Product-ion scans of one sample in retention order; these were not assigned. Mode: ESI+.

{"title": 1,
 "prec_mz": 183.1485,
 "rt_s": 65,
 "mz": [133.980,124.972,115.969,142.982,134.973,106.965,143.985,147.971,111.007,152.948],
 "intensity": [999,672,532,532,500,384,371,340,333,333]}

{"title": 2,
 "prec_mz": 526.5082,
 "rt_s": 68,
 "mz": [132.029,366.779,461.012,296.199,424.488,506.831,378.013,427.818,507.508,388.891],
 "intensity": [999,500,435,398,389,370,361,361,333,314]}

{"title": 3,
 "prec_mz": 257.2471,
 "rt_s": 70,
 "mz": [218.933,236.949,194.906,158.926,252.948,87.103,149.010,214.924,131.012,205.943],
 "intensity": [999,802,734,640,589,538,538,512,470,461]}

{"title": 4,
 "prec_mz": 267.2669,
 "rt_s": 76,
 "mz": [234.951,147.003,206.866,217.929,228.799,198.920,210.974,216.925,131.003,198.956],
 "intensity": [999,572,572,572,500,468,468,468,458,458]}

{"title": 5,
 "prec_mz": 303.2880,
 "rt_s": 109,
 "mz": [263.899,159.986,199.962,223.936,138.988,247.125,166.946,184.973,230.922,227.897],
 "intensity": [999,526,518,490,410,410,392,392,357,339]}

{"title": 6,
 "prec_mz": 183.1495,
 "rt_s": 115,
 "mz": [124.978,133.979,97.959,156.972,154.975,106.961,115.968,104.960,138.944,143.987],
 "intensity": [999,861,707,682,536,495,463,455,406,406]}

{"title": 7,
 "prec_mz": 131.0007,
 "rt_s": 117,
 "mz": [116.932,118.928,117.927],
 "intensity": [999,320,281]}

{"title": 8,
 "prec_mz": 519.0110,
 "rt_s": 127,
 "mz": [480.478,498.492,507.495,441.004,200.119,451.489,451.986,499.487,447.103,498.994],
 "intensity": [999,733,446,439,431,395,352,352,345,345]}

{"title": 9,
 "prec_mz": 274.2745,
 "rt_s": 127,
 "mz": [216.940,198.927,149.003,195.926,198.960,212.963,221.920,210.942,208.939,165.924],
 "intensity": [999,727,485,455,426,397,389,375,367,360]}

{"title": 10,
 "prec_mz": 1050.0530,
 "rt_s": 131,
 "mz": [129.051,944.015,126.047,1005.951,129.012,727.637,133.034,130.053,1031.458,1006.033],
 "intensity": [999,179,137,120,106,104,95,90,73,62]}

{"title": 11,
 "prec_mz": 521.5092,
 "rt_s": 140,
 "mz": [395.485,451.485,498.481,507.491,480.997,427.876,476.371,379.887,444.332,480.478],
 "intensity": [999,989,905,853,656,603,603,583,562,562]}

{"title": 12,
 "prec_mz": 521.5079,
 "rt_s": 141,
 "mz": [442.487,507.998,451.492,460.496,490.025,382.858,498.505,424.976,395.480,507.498],
 "intensity": [999,542,463,443,443,404,404,370,318,318]}

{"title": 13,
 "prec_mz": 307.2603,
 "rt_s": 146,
 "mz": [263.900,217.891,230.933,288.919,139.073,241.968,233.915,237.877,238.890,184.939],
 "intensity": [999,605,545,535,525,474,464,444,444,434]}

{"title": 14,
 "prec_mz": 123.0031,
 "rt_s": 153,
 "mz": [97.958,92.912],
 "intensity": [999,654]}

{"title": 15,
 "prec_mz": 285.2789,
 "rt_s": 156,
 "mz": [269.920,218.894,178.945,254.908,234.957,192.026,241.913,119.959,133.005,150.916],
 "intensity": [999,778,509,500,480,471,471,451,442,413]}

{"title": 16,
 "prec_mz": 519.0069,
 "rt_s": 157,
 "mz": [451.494,498.511,395.480,463.934,447.086,480.980,452.012,507.487,432.472,456.833],
 "intensity": [999,664,475,329,323,317,311,311,305,305]}

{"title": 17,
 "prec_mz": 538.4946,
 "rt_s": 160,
 "mz": [395.482,417.352,272.929,328.882,448.357,127.074,386.472,395.991,465.933,396.482],
 "intensity": [999,631,558,558,536,526,526,505,494,484]}

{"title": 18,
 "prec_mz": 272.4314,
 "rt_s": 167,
 "mz": [139.074,232.927,263.903,210.950,123.064,159.999,228.953,140.956,116.933,207.986],
 "intensity": [999,642,571,560,540,489,479,459,449,449]}

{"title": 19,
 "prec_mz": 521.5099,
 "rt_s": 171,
 "mz": [451.489,498.491,395.990,443.000,433.487,442.493,423.342,480.493,351.876,404.481],
 "intensity": [999,885,723,585,487,479,455,430,414,414]}

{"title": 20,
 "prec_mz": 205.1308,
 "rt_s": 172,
 "mz": [184.971,174.983,116.002,97.991,138.935,185.926,115.031,164.978,173.978,179.062],
 "intensity": [999,736,670,659,648,593,571,571,571,571]}

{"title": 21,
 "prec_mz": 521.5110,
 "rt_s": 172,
 "mz": [507.495,498.498,451.494,395.487,424.485,424.984,442.502,500.486,508.503,451.996],
 "intensity": [999,690,659,427,286,277,277,272,272,268]}

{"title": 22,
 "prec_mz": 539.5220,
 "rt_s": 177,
 "mz": [507.501,498.492,480.473,451.493,464.869,424.478,470.882,464.521,446.857,482.873],
 "intensity": [999,851,726,632,562,523,523,453,429,421]}

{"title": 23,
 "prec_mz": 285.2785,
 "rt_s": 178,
 "mz": [261.933,117.071,260.910,229.926,182.122,160.989,129.023,175.152,89.930,179.046],
 "intensity": [999,727,652,640,619,576,565,521,500,500]}

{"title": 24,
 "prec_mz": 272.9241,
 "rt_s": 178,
 "mz": [232.923,157.049,136.942,197.167,205.130,215.032,197.964,226.085,216.943,256.263],
 "intensity": [999,709,697,651,593,593,581,581,569,569]}

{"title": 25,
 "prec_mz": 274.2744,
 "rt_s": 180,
 "mz": [216.939,234.952,200.953,208.994,192.907,177.095,134.941,269.919,197.011,242.919],
 "intensity": [999,660,610,593,491,466,457,457,432,415]}

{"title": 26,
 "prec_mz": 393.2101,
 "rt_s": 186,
 "mz": [393.208,157.004,323.769,356.885,149.022,377.899,319.215,302.884,281.056,318.861],
 "intensity": [999,121,115,115,112,112,110,108,103,99]}

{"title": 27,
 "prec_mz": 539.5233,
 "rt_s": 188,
 "mz": [498.494,507.500,464.871,446.863,451.488,480.482,498.990,221.778,482.877,368.972],
 "intensity": [999,829,687,351,308,266,255,230,223,205]}

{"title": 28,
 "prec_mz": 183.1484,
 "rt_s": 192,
 "mz": [142.981,133.978,138.964,97.956,134.959,134.940,120.926,172.969,151.988,120.955],
 "intensity": [999,646,522,405,385,346,340,340,333,327]}

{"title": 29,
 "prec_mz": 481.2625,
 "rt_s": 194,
 "mz": [481.259,308.920,370.793,349.243,446.355,257.915,394.852,418.832,378.071,387.233],
 "intensity": [999,155,153,148,142,140,134,129,108,108]}

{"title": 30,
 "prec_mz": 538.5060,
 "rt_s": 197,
 "mz": [395.484,412.849,404.478,424.477,429.008,451.229,395.824,420.367,389.848,404.850],
 "intensity": [999,777,656,656,656,646,596,545,535,535]}

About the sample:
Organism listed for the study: Bryozoan and Tunicates
MS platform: maXis
Preparation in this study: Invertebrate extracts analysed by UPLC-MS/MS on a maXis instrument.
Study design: Extracts of bryozoan and tunicate invertebrates from a reef were profiled by UPLC-MS/MS for molecular networking.
This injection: method: UPLC-MS/MS, maXis; material: invertebrate extract (bryozoan or tunicate)
Dataset: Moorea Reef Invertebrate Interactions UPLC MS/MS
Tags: SILAC, Yeast
MassIVE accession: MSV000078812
